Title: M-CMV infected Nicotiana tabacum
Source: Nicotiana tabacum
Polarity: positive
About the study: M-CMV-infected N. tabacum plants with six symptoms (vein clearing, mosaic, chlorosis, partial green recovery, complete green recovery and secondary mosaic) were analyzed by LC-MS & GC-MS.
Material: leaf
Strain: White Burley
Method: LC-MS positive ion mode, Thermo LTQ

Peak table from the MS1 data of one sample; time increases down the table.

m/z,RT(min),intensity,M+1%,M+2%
312.1,2.91,1.7e5,19,-
700.2,2.91,1.5e5,43,8
217.2,2.92,1.0e5,-,-
95.8,2.93,1.5e5,-,-
445.4,2.94,1.1e5,-,-
423.2,2.94,8.9e4,17,-
404.2,2.95,7.9e4,18,-
377.4,2.96,2.7e5,21,5
124.0,2.96,6.8e4,17,-
521.7,2.98,6.4e4,-,-
244.1,2.98,7.5e6,14,-
246.0,2.98,7.4e6,10,1
488.7,2.98,3.2e5,23,-
486.8,2.98,1.6e5,-,-
490.8,2.98,1.2e5,-,-
266.1,2.98,8.1e4,-,-
268.1,2.98,8.0e4,14,-
374.3,3.00,6.4e4,36,23
387.0,3.02,3.2e5,21,-
409.3,3.02,1.4e5,22,-
196.1,3.03,4.1e5,-,-
197.1,3.03,3.3e5,-,-
198.1,3.03,1.0e5,-,-
95.6,3.03,7.8e4,-,-
519.2,3.04,1.7e5,26,9
432.3,3.04,9.2e4,28,-
406.1,3.05,1.2e6,19,4
411.4,3.05,3.7e5,22,5
209.2,3.05,3.0e5,17,-
799.0,3.05,1.6e5,39,-
370.2,3.08,6.5e4,-,-
201.2,3.11,9.7e4,-,-
432.1,3.12,7.8e4,24,-
423.3,3.14,1.6e5,23,-
96.1,3.15,2.2e5,-,-
536.5,3.16,1.0e5,-,-
537.1,3.17,7.0e5,26,5
559.4,3.17,1.4e5,34,8
390.1,3.17,7.2e4,-,-
432.2,3.17,1.2e5,-,-
400.3,3.18,7.5e4,-,-
193.0,3.19,1.2e5,18,-
688.3,3.21,3.2e5,31,8
432.2,3.21,1.7e5,20,-
234.1,3.22,8.0e6,11,2
217.2,3.22,1.4e6,11,2
455.0,3.22,4.7e5,22,7
704.2,3.22,4.0e5,36,10
239.1,3.22,3.7e5,11,-
188.1,3.25,2.9e5,15,5
210.1,3.25,8.9e4,22,-
492.1,3.26,1.3e5,32,9
266.2,3.27,3.4e5,14,-
271.2,3.27,6.6e4,-,-
172.1,3.28,9.5e4,-,-
520.4,3.28,6.9e4,24,10
404.2,3.29,6.7e4,32,-
102.1,3.30,1.4e5,-,-
236.1,3.30,1.3e5,14,6
374.2,3.32,2.5e5,22,6
95.9,3.32,2.1e5,-,-
379.2,3.32,6.5e4,21,9
518.2,3.33,7.2e4,29,-
321.2,3.33,8.0e5,16,3
663.2,3.33,2.1e5,33,-
343.3,3.33,2.1e5,21,6
623.1,3.33,9.9e4,31,13
338.0,3.33,9.0e4,22,12
337.5,3.34,6.3e4,-,-
688.3,3.35,2.5e5,31,10
302.2,3.35,7.0e4,-,-
704.2,3.36,3.4e5,48,11
473.5,3.38,1.2e5,33,10
321.2,3.39,4.2e5,19,-
343.2,3.39,1.2e5,23,-
411.4,3.40,1.2e5,33,20
718.2,3.43,7.2e4,40,-
151.1,3.45,9.8e5,17,2
150.1,3.46,7.4e4,-,-
197.1,3.46,8.4e4,-,-
95.6,3.52,1.4e5,-,-
389.3,3.52,6.4e5,-,-
390.4,3.52,3.7e5,33,6
388.4,3.52,6.8e4,-,-
218.3,3.54,8.8e5,15,2
305.2,3.54,1.2e5,19,-
315.2,3.58,8.6e4,-,-
411.4,3.59,7.8e4,-,-
446.1,3.59,6.5e4,-,-
181.2,3.60,6.6e6,-,-
199.0,3.60,4.8e6,16,2
203.1,3.60,3.5e6,-,-
182.1,3.60,1.8e6,14,2
204.1,3.60,9.9e5,17,-
377.8,3.60,2.9e5,28,-
384.1,3.60,2.7e5,26,-
382.3,3.60,1.1e5,-,-
360.8,3.60,1.0e5,-,-
198.0,3.60,1.8e7,-,-
180.2,3.60,1.5e6,-,-
135.1,3.60,5.1e5,-,-
383.0,3.60,4.3e5,-,-
179.2,3.60,2.8e5,-,-
151.2,3.60,2.0e5,-,-
136.1,3.60,1.6e5,16,-
233.0,3.60,9.9e4,-,-
262.4,3.61,5.7e5,18,1
202.1,3.61,2.8e5,-,-
377.2,3.61,7.7e4,-,-
445.4,3.61,7.2e4,-,-
196.4,3.62,2.8e5,-,-
174.2,3.62,8.2e4,19,-
700.3,3.64,1.4e5,39,-
96.2,3.65,4.4e5,-,-
322.3,3.67,7.6e4,-,-
411.4,3.69,8.2e4,25,-
823.3,3.69,3.1e5,46,12
845.5,3.69,8.2e4,46,10
686.3,3.70,8.6e4,33,18
522.5,3.75,2.2e5,-,-
523.4,3.75,1.7e5,51,13
371.0,3.75,1.0e6,19,4
96.2,3.75,4.4e5,-,-
393.4,3.75,4.4e5,22,-
763.1,3.75,1.9e5,36,10
209.1,3.75,1.9e5,21,-
370.4,3.75,1.0e5,-,-
388.1,3.75,8.5e4,-,-
839.3,3.78,2.2e5,54,13
495.3,3.80,7.8e4,31,-
321.3,3.81,9.0e4,23,-
316.1,3.82,1.1e5,21,9
95.6,3.82,9.5e4,-,-
151.1,3.83,1.8e5,-,-
534.1,3.83,1.4e5,31,13
150.1,3.84,6.1e5,-,-
182.0,3.84,7.7e4,-,-
180.1,3.84,2.2e5,-,-
371.1,3.84,1.2e5,25,-
96.1,3.87,4.1e5,-,-
319.1,3.87,6.3e4,19,-
209.1,3.87,6.6e4,-,-
388.0,3.88,2.1e5,28,-
393.4,3.88,1.9e5,20,-
821.3,3.89,1.4e5,47,-
823.3,3.89,9.5e4,45,-
473.9,3.90,4.4e5,13,-
457.2,3.91,1.4e6,25,5
479.4,3.91,5.0e5,25,6
935.1,3.91,1.0e5,54,20
475.0,3.91,8.9e4,-,-
850.9,3.91,8.7e4,32,21
373.1,3.92,4.2e5,19,4
395.4,3.92,2.2e5,21,-
767.2,3.92,9.0e4,40,18
194.1,3.92,1.6e5,-,-
171.2,3.93,2.3e5,-,-
228.0,3.93,7.8e4,19,-
319.1,3.94,7.6e4,-,-
211.1,3.96,7.1e4,-,-
206.1,3.97,2.0e5,15,10
195.9,3.99,1.0e5,-,-
301.3,3.99,2.3e5,-,-
302.3,3.99,1.0e5,-,-
325.3,3.99,9.8e4,29,-
319.1,3.99,9.3e4,-,-
626.2,3.99,8.2e4,53,27
324.3,4.00,1.5e5,-,-
300.3,4.00,1.3e5,-,-
625.3,4.00,8.8e4,-,-
457.2,4.01,8.7e4,-,-
195.1,4.01,7.6e4,-,-
190.1,4.02,7.7e4,-,-
172.2,4.02,7.5e4,-,-
822.5,4.02,6.8e4,-,-
222.0,4.02,6.4e4,-,-
227.1,4.02,7.2e4,-,-
282.2,4.03,1.0e5,15,7
481.4,4.06,2.5e5,23,6
476.0,4.06,1.1e5,-,-
823.3,4.07,2.8e5,48,16
459.3,4.07,2.1e5,49,10
822.7,4.07,1.2e5,-,-
845.5,4.07,9.9e4,54,24
534.2,4.07,6.4e4,31,-
392.2,4.09,6.9e4,29,-
821.2,4.12,4.8e5,50,-
843.5,4.12,1.2e5,50,-
839.2,4.12,7.3e4,40,-
591.2,4.16,1.0e5,43,-
278.2,4.16,6.0e6,24,3
548.2,4.18,2.3e5,48,13
969.4,4.18,1.1e5,56,23
553.4,4.18,6.5e4,56,24
348.2,4.19,4.1e5,19,3
353.2,4.19,1.3e5,20,9
209.2,4.21,1.9e5,21,-
342.2,4.21,1.4e5,25,6
407.3,4.21,1.3e5,23,-
207.2,4.21,8.6e4,-,-
